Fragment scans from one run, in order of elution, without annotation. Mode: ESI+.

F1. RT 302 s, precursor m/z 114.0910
strong (15-50%)	78.8535
very strong (50-100%)	114.0907

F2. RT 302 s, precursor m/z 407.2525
strong (15-50%)	158.9641 / 170.1241 / 179.1022 / 195.1040 / 224.9735 / 229.1433 / 317.2026 / 346.8775 / 405.2139
very strong (50-100%)	90.9767 / 121.0407 / 245.0461 / 279.2291 / 316.1343 / 371.2817 / 389.2500 / 397.1350 / 407.2477

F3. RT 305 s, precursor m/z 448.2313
strong (15-50%)	86.0931 / 95.0468 / 109.0666 / 111.0457 / 164.0317 / 172.0899 / 179.1393 / 233.1447 / 263.1340 / 297.1326 / 298.1367 / 351.1780 / 375.2364 / 380.8719 / 403.2392 / 429.3696 / 430.0825
very strong (50-100%)	133.0621

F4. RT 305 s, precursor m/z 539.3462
strong (15-50%)	109.0624 / 252.0663 / 279.1990 / 401.1063 / 483.3129 / 501.3219 / 539.3419
very strong (50-100%)	149.0624 / 151.0764 / 175.1205 / 214.9234 / 227.1613 / 251.1581 / 254.2710 / 334.1159 / 407.1448 / 423.2538 / 531.2301

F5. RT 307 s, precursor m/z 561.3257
strong (15-50%)	99.0594 / 110.1008 / 113.0596 / 143.0729 / 157.0822 / 341.0776 / 355.2227 / 421.1581 / 462.3188 / 524.3520 / 542.3112 / 542.4501 / 559.3214
very strong (50-100%)	231.1758 / 373.2231 / 395.4883 / 544.3315 / 561.3320

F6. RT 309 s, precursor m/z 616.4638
strong (15-50%)	184.1440 / 187.1316 / 199.1004 / 211.1311 / 258.8593 / 260.1307 / 355.0443 / 501.1082 / 563.3090 / 594.2611
very strong (50-100%)	80.9592 / 147.1101 / 159.1194 / 331.2513 / 457.2379 / 565.2990 / 613.2424 / 616.4719

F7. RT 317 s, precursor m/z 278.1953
medium (4-15%)	218.0001
strong (15-50%)	90.9785 / 151.1178 / 178.0777 / 180.0850 / 192.0971 / 201.0518 / 203.1601 / 204.0906 / 233.1324 / 237.0645 / 237.9376 / 251.0824 / 260.1338
very strong (50-100%)	278.1941

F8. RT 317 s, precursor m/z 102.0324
strong (15-50%)	79.0176
very strong (50-100%)	88.0214 / 97.0279 / 100.0332

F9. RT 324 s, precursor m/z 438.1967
strong (15-50%)	80.9503 / 89.0603 / 98.0982 / 123.0781 / 189.1275 / 201.1478 / 296.8418 / 308.9995 / 352.9236 / 365.9750 / 382.2659 / 390.7231 / 418.2799 / 422.2318
very strong (50-100%)	289.1415 / 436.1369 / 436.2869 / 438.1972

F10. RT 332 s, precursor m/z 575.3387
strong (15-50%)	171.1031 / 216.9948 / 218.0826 / 276.9384 / 291.1831 / 293.1681 / 313.1862 / 337.1010 / 351.2006 / 425.9453 / 435.2765 / 501.2955 / 537.3333 / 557.4055
very strong (50-100%)	135.0886 / 189.1058 / 516.1093 / 557.3538

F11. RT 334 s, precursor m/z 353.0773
medium (4-15%)	254.0586 / 308.1859 / 330.1055
strong (15-50%)	116.1218 / 184.0362 / 184.1360 / 333.2204 / 351.2079 / 351.2516
very strong (50-100%)	111.0814 / 353.0739

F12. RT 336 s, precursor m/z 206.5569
strong (15-50%)	125.9597 / 165.1104 / 179.0071 / 195.0454 / 196.0518
very strong (50-100%)	105.0317 / 197.0117

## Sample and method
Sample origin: Homo sapiens
Instrument: maXis
Clinical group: healthy
Method: C18 positive ESI, maXis Q-TOF
Material: skin swab, Arm
Treatment: personal products resumed
Time: week 9
Title: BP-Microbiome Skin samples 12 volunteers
